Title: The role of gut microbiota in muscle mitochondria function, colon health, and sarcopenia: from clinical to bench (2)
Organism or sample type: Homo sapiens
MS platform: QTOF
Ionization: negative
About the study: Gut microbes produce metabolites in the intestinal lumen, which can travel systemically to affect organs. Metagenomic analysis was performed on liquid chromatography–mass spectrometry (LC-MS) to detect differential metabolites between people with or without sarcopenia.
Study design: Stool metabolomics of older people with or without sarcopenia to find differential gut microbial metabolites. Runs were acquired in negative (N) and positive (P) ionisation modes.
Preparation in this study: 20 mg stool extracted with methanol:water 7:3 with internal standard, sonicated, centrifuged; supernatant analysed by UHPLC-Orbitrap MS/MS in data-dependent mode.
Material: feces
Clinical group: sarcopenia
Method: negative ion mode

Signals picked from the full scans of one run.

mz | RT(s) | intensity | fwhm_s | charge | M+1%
168.028 | 46 | 2.2e3 | 5 | - | -
359.014 | 46 | 1.8e3 | 3 | - | -
244.014 | 46 | 1.6e3 | 3 | - | -
201.026 | 46 | 8.4e4 | 7 | 1 | 12
217.003 | 46 | 1.3e4 | 3 | 1 | 6
184.002 | 46 | 4.6e3 | 5 | - | -
299.003 | 47 | 7.4e3 | 3 | 1 | 17
396.979 | 47 | 4.7e3 | 2 | 1 | 19
494.956 | 47 | 3.9e3 | 2 | 1 | 23
381.005 | 47 | 2.5e3 | 3 | - | -
478.982 | 47 | 2.4e3 | 2 | - | -
281.978 | 47 | 2.3e3 | 3 | - | -
156.991 | 47 | 2.9e4 | 2 | 1 | 3
141.017 | 47 | 2.5e4 | 3 | 1 | 4
352.945 | 47 | 2.4e3 | 2 | - | -
434.947 | 47 | 2.3e3 | 2 | - | -
450.921 | 47 | 1.9e3 | 2 | - | -
336.970 | 47 | 1.9e3 | 2 | - | -
59.015 | 48 | 1.9e4 | 4 | - | -
114.056 | 49 | 1.0e4 | 3 | 1 | 6
119.035 | 49 | 6.1e3 | 2 | - | -
89.025 | 49 | 5.9e3 | 5 | - | -
231.099 | 49 | 5.5e3 | 3 | - | -
100.041 | 49 | 5.1e3 | 2 | - | -
101.025 | 49 | 4.2e3 | 3 | - | -
71.014 | 49 | 2.6e3 | 3 | - | -
149.046 | 49 | 1.4e3 | 3 | - | -
120.063 | 49 | 8.9e3 | 5 | 1 | 5
88.041 | 49 | 5.2e3 | 7 | - | -
187.108 | 49 | 4.9e3 | 2 | - | -
337.161 | 49 | 3.5e3 | 2 | - | -
118.051 | 49 | 3.5e3 | 5 | - | -
341.152 | 49 | 3.3e3 | 2 | - | -
173.093 | 49 | 3.0e3 | 2 | - | -
159.078 | 49 | 2.7e3 | 2 | - | -
202.071 | 49 | 2.6e3 | 4 | - | -
220.082 | 49 | 2.6e3 | 2 | - | -
113.025 | 49 | 2.0e3 | 7 | - | -
179.056 | 49 | 1.8e3 | 7 | - | -
335.146 | 49 | 1.5e3 | 2 | - | -
171.077 | 49 | 1.4e3 | 3 | - | -
146.046 | 50 | 4.1e4 | 2 | 1 | 4
172.062 | 50 | 1.1e4 | 2 | - | -
102.056 | 50 | 8.6e3 | 3 | - | -
132.030 | 50 | 3.7e3 | 2 | - | -
334.075 | 50 | 2.7e3 | 2 | - | -
217.119 | 50 | 2.6e3 | 2 | - | -
280.103 | 50 | 2.3e3 | 4 | - | -
187.072 | 50 | 2.1e3 | 3 | - | -
393.151 | 50 | 1.7e3 | 2 | - | -
68.996 | 50 | 1.6e3 | 5 | - | -
244.092 | 50 | 1.6e3 | 3 | - | -
116.072 | 50 | 2.3e4 | 3 | 1 | 4
174.041 | 50 | 1.8e4 | 2 | - | -
256.059 | 50 | 4.7e3 | 2 | - | -
130.051 | 50 | 4.0e3 | 3 | - | -
115.004 | 50 | 3.2e3 | 2 | - | -
85.030 | 50 | 1.9e3 | 4 | - | -
258.057 | 50 | 1.4e3 | 3 | - | -
128.036 | 51 | 1.1e4 | 4 | 1 | 5
133.015 | 51 | 5.0e3 | 3 | - | -
184.073 | 51 | 4.9e3 | 2 | - | -
140.083 | 51 | 2.8e3 | 2 | - | -
185.022 | 51 | 2.4e3 | 2 | - | -
323.098 | 51 | 2.4e3 | 3 | - | -
191.056 | 51 | 2.0e3 | 3 | - | -
161.045 | 51 | 1.9e3 | 4 | - | -
359.074 | 51 | 1.8e3 | 3 | - | -
356.146 | 51 | 1.7e3 | 2 | - | -
245.113 | 51 | 1.7e3 | 3 | - | -
196.029 | 51 | 1.6e3 | 3 | - | -
128.072 | 51 | 8.4e3 | 2 | 1 | 5
277.050 | 51 | 6.6e3 | 2 | 1 | 10
147.030 | 51 | 2.5e3 | 2 | - | -
349.071 | 51 | 2.2e3 | 2 | 1 | 24
435.126 | 51 | 2.1e3 | 3 | - | -
87.009 | 51 | 2.0e3 | 3 | - | -
243.062 | 51 | 2.0e3 | 3 | - | -
80.966 | 51 | 1.9e3 | 3 | - | -
275.088 | 51 | 1.7e3 | 3 | - | -
189.040 | 51 | 1.6e3 | 2 | - | -
188.056 | 52 | 3.0e4 | 2 | 1 | 5
292.103 | 52 | 5.1e3 | 2 | 1 | 13
197.068 | 52 | 3.1e3 | 3 | - | -
144.066 | 52 | 2.6e3 | 2 | - | -
194.997 | 52 | 2.1e3 | 7 | - | -
239.042 | 52 | 1.4e3 | 2 | - | -
135.031 | 52 | 3.9e3 | 4 | - | -
111.021 | 52 | 3.6e3 | 6 | - | -
247.040 | 52 | 2.8e3 | 2 | - | -
151.026 | 53 | 4.3e3 | 8 | - | -
61.989 | 53 | 1.9e3 | 11 | - | -
201.025 | 54 | 1.2e4 | 3 | 1 | 16
217.003 | 54 | 1.1e4 | 2 | 1 | 6
181.017 | 54 | 5.8e3 | 3 | 1 | 6
343.037 | 54 | 5.2e3 | 2 | 1 | 37
346.011 | 54 | 3.0e3 | 2 | 1 | 30
359.014 | 54 | 1.9e3 | 2 | - | -
204.000 | 54 | 1.8e3 | 3 | - | -
219.978 | 54 | 1.8e3 | 4 | - | -
146.966 | 56 | 2.3e3 | 6 | - | -
122.025 | 56 | 2.1e3 | 5 | - | -
78.035 | 57 | 2.0e3 | 4 | - | -
78.959 | 58 | 3.3e3 | 13 | - | -
130.088 | 59 | 2.6e3 | 4 | - | -
249.978 | 61 | 1.9e3 | 13 | - | -
189.957 | 61 | 2.0e3 | 12 | - | -
93.046 | 65 | 2.1e3 | 2 | - | -
137.036 | 65 | 1.6e3 | 3 | - | -
143.865 | 65 | 1.5e3 | 5 | - | -
221.846 | 65 | 1.5e3 | 3 | - | -
160.842 | 66 | 7.5e3 | 2 | - | -
162.839 | 66 | 6.8e3 | 2 | - | -
219.848 | 66 | 2.6e3 | 3 | - | -
141.868 | 66 | 2.6e3 | 5 | - | -
164.837 | 66 | 1.7e3 | 2 | - | -
255.822 | 66 | 1.5e3 | 3 | - | -
197.808 | 66 | 1.1e4 | 2 | - | -
195.811 | 66 | 1.0e4 | 2 | - | -
199.805 | 66 | 5.3e3 | 2 | - | -
79.958 | 67 | 4.9e3 | 6 | - | -
374.129 | 67 | 4.0e3 | 2 | - | -
61.989 | 67 | 3.8e3 | 3 | - | -
197.068 | 67 | 3.4e3 | 2 | - | -
148.043 | 67 | 2.4e3 | 3 | - | -
462.145 | 67 | 2.4e3 | 2 | 1 | 19
459.146 | 67 | 1.5e3 | 2 | - | -
435.126 | 67 | 1.4e3 | 3 | - | -
96.961 | 68 | 9.5e4 | 5 | - | -
188.056 | 68 | 5.1e4 | 2 | 1 | 5
135.031 | 68 | 3.3e4 | 2 | 1 | 4
122.025 | 68 | 9.0e3 | 2 | - | -
180.067 | 68 | 7.7e3 | 3 | 1 | 9
78.035 | 68 | 7.3e3 | 2 | 1 | 6
111.021 | 68 | 6.2e3 | 2 | - | -
144.066 | 68 | 4.2e3 | 2 | - | -
128.036 | 68 | 3.6e3 | 2 | - | -
98.957 | 68 | 2.6e3 | 45 | - | -
92.026 | 68 | 2.2e3 | 2 | - | -
245.114 | 68 | 1.9e3 | 6 | - | -
292.103 | 68 | 3.0e3 | 3 | - | -
89.025 | 68 | 2.6e3 | 3 | - | -
239.042 | 68 | 2.2e3 | 3 | - | -
151.026 | 69 | 7.0e4 | 3 | 1 | 4
108.021 | 69 | 3.3e3 | 3 | - | -
181.017 | 69 | 2.7e3 | 3 | - | -
306.058 | 69 | 2.4e3 | 3 | - | -
279.038 | 69 | 1.7e3 | 2 | - | -
247.039 | 69 | 1.5e3 | 3 | - | -
243.062 | 69 | 2.4e3 | 3 | - | -
168.047 | 71 | 2.6e3 | 3 | 1 | 15
130.088 | 72 | 6.5e4 | 3 | 1 | 4
175.025 | 72 | 7.2e3 | 4 | 1 | 6
157.014 | 72 | 3.2e3 | 4 | - | -
102.028 | 74 | 3.1e3 | 4 | - | -
121.045 | 74 | 4.3e4 | 4 | 1 | 4
77.055 | 74 | 7.4e3 | 4 | 1 | 7
117.020 | 75 | 7.9e3 | 4 | 1 | 6
245.909 | 75 | 4.1e3 | 4 | - | -
281.885 | 75 | 3.3e3 | 4 | - | -
283.883 | 75 | 3.0e3 | 4 | - | -
247.906 | 75 | 2.5e3 | 4 | - | -
277.860 | 75 | 1.4e3 | 4 | - | -
125.874 | 76 | 1.6e3 | 9 | - | -
241.884 | 76 | 1.5e3 | 4 | - | -
311.134 | 76 | 3.9e3 | 6 | 1 | 17
254.070 | 77 | 1.5e3 | 3 | - | -
267.073 | 77 | 4.2e3 | 3 | - | -
314.070 | 80 | 2.0e3 | 4 | 1 | 19
216.033 | 80 | 2.0e3 | 5 | - | -
125.036 | 86 | 1.7e3 | 4 | - | -
251.078 | 86 | 3.6e3 | 5 | 1 | 11
202.072 | 87 | 2.8e3 | 7 | - | -
141.868 | 88 | 4.0e3 | 26 | - | -
266.089 | 89 | 1.5e3 | 5 | - | -
217.884 | 92 | 2.0e3 | 5 | - | -
215.886 | 93 | 3.2e3 | 5 | - | -
253.860 | 93 | 1.7e3 | 5 | - | -
159.066 | 93 | 1.6e3 | 5 | - | -
251.863 | 93 | 1.5e3 | 5 | - | -
299.125 | 98 | 1.6e3 | 8 | - | -
249.978 | 99 | 1.6e3 | 69 | - | -
189.957 | 100 | 1.4e3 | 69 | - | -
255.899 | 103 | 4.6e3 | 5 | 1 | 8
295.870 | 103 | 1.5e3 | 5 | - | -
131.035 | 103 | 4.4e4 | 4 | 1 | 4
87.046 | 103 | 2.5e4 | 4 | 1 | 3
291.876 | 103 | 5.6e3 | 4 | 1 | 7
113.025 | 103 | 2.2e3 | 5 | - | -
195.053 | 103 | 2.1e3 | 4 | - | -
69.035 | 103 | 1.7e3 | 4 | - | -
117.056 | 105 | 6.8e3 | 4 | 1 | 5
147.046 | 108 | 2.4e3 | 4 | - | -
164.072 | 109 | 4.6e4 | 3 | 1 | 7
331.115 | 110 | 1.6e3 | 4 | - | -
241.083 | 112 | 3.0e3 | 3 | 1 | 15
259.130 | 114 | 1.6e3 | 4 | - | -
158.082 | 121 | 1.8e3 | 3 | - | -
131.035 | 122 | 7.8e3 | 4 | 1 | 7
87.046 | 122 | 4.4e3 | 4 | - | -
